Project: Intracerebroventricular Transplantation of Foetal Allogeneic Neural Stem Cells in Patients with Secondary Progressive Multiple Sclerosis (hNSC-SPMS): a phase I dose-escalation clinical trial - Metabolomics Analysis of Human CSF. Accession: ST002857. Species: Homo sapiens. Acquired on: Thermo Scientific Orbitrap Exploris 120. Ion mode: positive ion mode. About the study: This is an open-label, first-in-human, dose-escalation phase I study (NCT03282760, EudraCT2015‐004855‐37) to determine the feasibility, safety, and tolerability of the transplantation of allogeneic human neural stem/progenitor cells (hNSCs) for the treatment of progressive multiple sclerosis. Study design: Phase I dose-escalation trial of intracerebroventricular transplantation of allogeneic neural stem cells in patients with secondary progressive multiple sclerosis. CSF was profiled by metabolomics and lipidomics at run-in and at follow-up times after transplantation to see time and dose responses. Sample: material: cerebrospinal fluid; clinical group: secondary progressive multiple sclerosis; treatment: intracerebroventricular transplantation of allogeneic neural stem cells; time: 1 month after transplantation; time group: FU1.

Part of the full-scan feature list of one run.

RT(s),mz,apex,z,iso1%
231,108.0231,4.9e5,-,-
231,521.1356,3.9e5,-,-
231,200.9724,3.4e5,-,-
231,127.9722,2.4e5,-,-
231,96.9609,2.1e5,-,-
231,101.0118,1.6e5,-,-
231,111.5302,1.4e5,-,-
231,133.9747,1.2e5,-,-
231,110.0395,8.3e4,-,-
231,178.9907,5.2e5,-,-
231,117.5301,3.4e5,-,-
231,150.9958,2.9e5,-,-
231,182.9618,2.1e5,-,-
231,429.0889,1.9e5,-,-
231,117.0266,1.9e5,-,-
231,303.2530,1.3e5,-,-
231,374.0977,1.3e5,-,-
232,520.1392,5.9e5,-,-
232,119.5230,5.5e5,-,-
232,125.9643,2.5e5,-,-
232,138.4801,4.2e5,-,-
232,193.9891,2.5e5,-,-
232,249.5929,2.4e5,-,-
232,338.3418,1.6e5,-,-
232,143.9968,1.1e5,-,-
232,150.9882,1.0e5,-,-
232,203.0811,2.5e5,-,-
232,522.1365,1.6e5,-,-
233,115.5221,1.2e5,-,-
233,596.1556,9.6e4,-,-
233,556.1727,2.3e5,-,-
233,89.0109,1.8e5,-,-
233,181.9959,3.4e5,-,-
233,150.0142,3.0e5,-,-
233,166.9907,2.2e5,-,-
233,903.1446,1.6e5,-,-
233,743.1518,1.3e5,-,-
233,954.9050,3.5e5,-,-
233,132.0353,2.2e5,-,-
233,786.8653,2.2e5,-,-
233,448.1172,1.3e5,-,-
233,94.5469,9.6e4,-,-
233,745.1545,8.9e4,-,-
234,318.8866,3.3e5,-,-
234,119.0295,3.2e5,-,-
234,835.8580,3.2e5,-,-
234,890.5792,2.7e5,-,-
234,835.7309,1.7e5,-,-
234,213.9829,1.4e5,-,-
234,131.9298,1.4e5,-,-
234,786.9829,1.3e5,-,-
234,165.9942,1.3e5,-,-
234,787.0424,1.2e5,-,-
234,174.9534,4.3e5,-,-
234,785.8659,1.9e5,-,-
234,954.1210,1.8e5,-,-
234,536.1658,9.5e4,-,-
234,955.0492,3.0e5,-,-
234,743.2070,2.3e5,-,-
234,834.7948,1.8e5,-,-
234,954.2635,1.6e5,-,-
234,891.4463,3.6e5,-,-
234,891.5800,3.4e5,-,-
234,955.1194,3.2e5,-,-
234,891.5127,2.8e5,-,-
234,890.3804,2.2e5,3,103
234,955.4064,2.0e5,-,-
234,953.9071,1.8e5,-,-
234,743.0395,1.4e5,-,-
234,539.1468,9.8e4,-,-
235,890.6468,3.3e5,1,73
235,953.9778,2.4e5,-,-
235,954.0495,2.3e5,-,-
235,955.2625,2.0e5,-,-
235,190.0714,1.4e5,-,-
235,785.9238,1.4e5,-,-
235,955.1917,3.5e5,-,-
235,282.9104,3.1e5,-,-
235,891.3791,2.6e5,-,-
235,890.2452,1.6e5,-,-
235,110.0088,1.4e5,-,-
235,836.0439,2.9e5,-,-
235,891.7790,2.1e5,-,-
235,953.8355,1.8e5,-,-
235,140.0683,1.7e5,-,-
235,98.0162,1.4e5,-,-
235,108.5178,1.3e5,-,-
235,955.5490,1.0e5,-,-
235,889.5084,1.0e5,-,-
235,271.9166,8.5e4,-,-
235,786.8076,1.9e5,-,-
235,836.1713,1.3e5,-,-
235,610.1846,1.2e5,-,-
236,835.9187,2.6e5,-,-
236,890.5129,1.9e5,-,-
236,119.0295,1.8e5,-,-
236,114.5189,9.2e4,-,-
236,157.9885,9.1e4,-,-
236,77.0012,7.6e4,-,-
236,955.3348,2.3e5,-,-
236,448.1167,1.0e5,-,-
236,835.7943,3.1e5,-,-
236,834.8569,1.9e5,-,-
236,954.1928,1.5e5,-,-
237,836.1058,1.8e5,-,-
237,96.0110,8.0e4,-,-
237,834.7311,2.0e5,-,-
237,835.7308,1.8e5,-,-
237,786.9239,1.8e5,-,-
237,891.3116,1.4e5,-,-
237,891.2433,7.6e4,-,-
237,890.4469,2.0e5,-,-
237,169.9602,7.6e4,-,-
237,707.1695,7.0e4,-,-
237,835.9806,4.1e5,-,-
237,145.0353,3.0e5,-,-
237,954.0492,2.3e5,1,56
237,890.7787,1.4e5,-,-
237,785.8652,1.2e5,-,-
237,903.3752,1.0e5,-,-
237,98.0163,9.7e4,-,-
237,133.9747,8.9e4,-,-
237,92.5036,6.6e4,-,-
238,891.7132,2.6e5,-,-
238,834.9203,1.7e5,-,-
238,954.2648,1.3e5,-,-
238,702.2142,1.1e5,-,-
238,191.0011,1.0e5,-,-
238,193.9773,6.4e4,-,-
238,786.7473,1.4e5,-,-
238,196.9936,7.1e4,-,-
238,555.1764,3.3e5,-,-
238,786.6296,1.0e5,-,-
238,221.0346,6.5e4,-,-
238,834.8567,1.2e5,-,-
238,786.5732,1.2e5,-,-
238,241.8839,4.5e4,-,-
239,501.0869,5.8e4,-,-
239,199.0294,1.4e5,-,-
239,835.1678,7.1e4,-,-
239,703.2147,6.8e4,-,-
239,575.1056,1.4e5,-,-
239,75.0998,7.9e4,-,-
240,157.9738,4.9e4,-,-
240,160.9644,4.7e4,-,-
240,456.1682,4.7e4,-,-
240,159.1128,4.3e4,-,-
240,785.8058,8.1e4,-,-
240,954.9771,7.7e4,-,-
240,891.2457,5.8e4,-,-
240,953.9765,6.6e4,-,-
240,155.9746,5.2e4,-,-
240,107.5176,4.6e4,-,-
240,954.1928,1.1e5,-,-
240,94.5469,8.7e4,-,-
240,743.1519,4.5e4,-,-
241,891.4459,9.6e4,-,-
241,955.1203,8.6e4,-,-
241,101.0114,6.5e4,-,-
241,104.0084,5.2e4,-,-
241,119.0295,9.5e4,-,-
241,411.0938,7.4e4,-,-
241,836.0450,5.6e4,-,-
242,94.0033,8.9e4,-,-
242,249.5929,4.4e4,-,-
242,557.1732,6.7e4,-,-
242,137.0375,4.7e4,-,-
242,954.0488,8.8e4,-,-
242,91.0087,4.6e4,-,-
243,73.0465,4.5e4,-,-
243,201.9835,4.5e4,-,-
243,78.9990,4.9e4,-,-
243,93.0042,2.2e5,-,-
243,98.0162,5.1e4,-,-
244,105.9538,4.4e4,-,-
244,102.0096,1.6e5,-,-
244,299.9126,4.5e4,-,-
244,101.0111,4.5e4,-,-
244,449.1141,4.4e4,-,-
245,234.9566,4.4e4,-,-
247,227.9828,8.5e4,-,-
247,101.0113,4.8e4,-,-
247,119.0294,7.3e4,-,-
250,197.9924,5.5e4,-,-
250,173.9886,7.6e4,-,-
250,147.9705,4.6e4,-,-
251,112.5197,1.2e5,-,-
252,101.0119,5.1e4,-,-
252,119.0295,4.6e4,-,-
253,112.5197,1.0e5,-,-
254,112.5197,9.8e4,-,-
256,183.9884,4.9e4,-,-
257,112.5197,1.0e5,-,-
257,183.9884,4.6e4,-,-
261,183.9885,4.8e4,-,-
262,101.0116,4.6e4,-,-
262,112.5196,6.9e4,-,-
264,112.5198,6.2e4,-,-
266,100.5130,4.4e4,-,-
271,99.0138,3.1e5,-,-
272,112.5195,6.0e4,-,-
274,112.5195,4.4e4,-,-
277,73.0465,4.5e4,-,-
277,99.0139,2.8e5,-,-
278,187.9592,4.4e4,-,-
279,112.5197,4.6e4,-,-
279,110.5219,1.1e5,-,-
282,110.5217,7.7e4,-,-
282,90.0085,1.5e5,-,-
282,101.0116,4.8e4,-,-
283,99.0139,3.0e5,-,-
284,90.0084,1.2e5,-,-
285,187.9590,4.6e4,-,-
286,110.5218,7.5e4,-,-
287,99.0139,2.6e5,-,-
288,110.5219,7.3e4,-,-
288,90.0085,1.2e5,-,-
291,90.0084,1.0e5,-,-
292,90.0085,1.1e5,-,-
292,110.5217,5.7e4,-,-
293,110.5218,5.8e4,-,-
294,99.0138,2.1e5,-,-
295,90.0083,1.0e5,-,-
296,99.0139,2.0e5,-,-
296,110.5219,6.0e4,-,-
296,101.0118,5.1e4,-,-
298,90.0085,1.0e5,-,-
298,101.0599,4.8e4,-,-
298,110.5216,4.9e4,-,-
